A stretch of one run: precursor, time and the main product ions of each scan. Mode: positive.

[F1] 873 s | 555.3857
[221.0001,340]
[313.0625,474]
[379.1596,364]
[423.1888,291]
[449.0834,343]
[493.1892,624]
[509.3471,317]
[511.1105,999]
[520.3949,354]
[535.4150,315]

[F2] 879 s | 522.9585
[257.2092,38]
[270.2845,876]
[271.3008,114]
[277.1471,28]
[286.1781,37]
[297.1540,44]
[298.3549,999]
[376.3657,42]
[462.1469,26]
[505.4591,33]

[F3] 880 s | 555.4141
[297.3070,82]
[298.3123,999]
[299.3015,198]
[313.0992,114]
[511.2016,304]
[518.4517,86]
[536.4062,79]
[537.1952,116]
[538.4154,98]
[539.2760,91]

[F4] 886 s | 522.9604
[262.9908,80]
[270.3110,998]
[298.3578,999]
[411.2012,116]
[449.3655,82]
[465.3187,159]
[503.3506,176]
[505.1660,118]
[505.3849,226]
[506.3307,136]

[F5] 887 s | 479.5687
[197.0663,999]
[198.1484,131]
[334.1781,138]
[337.1552,108]
[368.3749,111]
[405.2397,110]
[433.2595,113]
[460.6803,98]
[462.2679,203]
[471.3030,112]

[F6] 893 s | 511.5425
[197.0838,82]
[213.0359,117]
[255.1443,999]
[256.0585,126]
[270.0992,62]
[327.2226,103]
[454.3387,56]
[467.1754,187]
[492.4598,88]
[493.3878,81]

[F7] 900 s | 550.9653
[298.3329,999]
[299.2887,147]
[300.3621,23]
[361.2409,30]
[383.0844,40]
[403.0850,26]
[533.2565,154]
[535.3470,103]

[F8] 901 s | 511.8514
[196.9906,207]
[255.0375,412]
[256.9908,189]
[259.0217,282]
[311.1598,304]
[466.3348,230]
[467.1753,999]
[469.2431,313]
[477.0359,230]
[493.1824,273]

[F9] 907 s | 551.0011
[296.2489,60]
[298.3146,999]
[299.2841,101]
[313.2303,27]
[393.0351,33]
[505.3848,25]
[532.3387,31]
[533.2577,441]
[534.3264,140]
[535.2612,48]

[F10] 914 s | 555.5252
[199.0437,226]
[298.2339,753]
[299.3277,292]
[300.2330,382]
[377.0531,254]
[467.2321,231]
[483.3303,405]
[511.2322,999]
[512.2095,448]
[537.3802,410]

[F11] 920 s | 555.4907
[298.2512,311]
[328.2801,215]
[363.3344,216]
[369.2104,196]
[449.2061,645]
[511.1977,999]
[512.1873,272]
[513.3165,206]
[518.7293,252]
[537.2934,328]

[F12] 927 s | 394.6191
[134.0762,999]
[135.0976,80]
[252.1501,29]
[282.1783,66]
[308.1188,24]
[322.2371,259]
[323.2029,351]
[324.2331,59]

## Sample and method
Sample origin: Fungi
Mass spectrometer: amaZon X
Preparation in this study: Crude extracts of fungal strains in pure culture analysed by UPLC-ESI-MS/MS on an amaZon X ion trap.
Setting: root endosphere isolate
Material: crude extract of pure fungal culture
Method: UPLC-ESI-MS/MS, amaZon X
Dataset: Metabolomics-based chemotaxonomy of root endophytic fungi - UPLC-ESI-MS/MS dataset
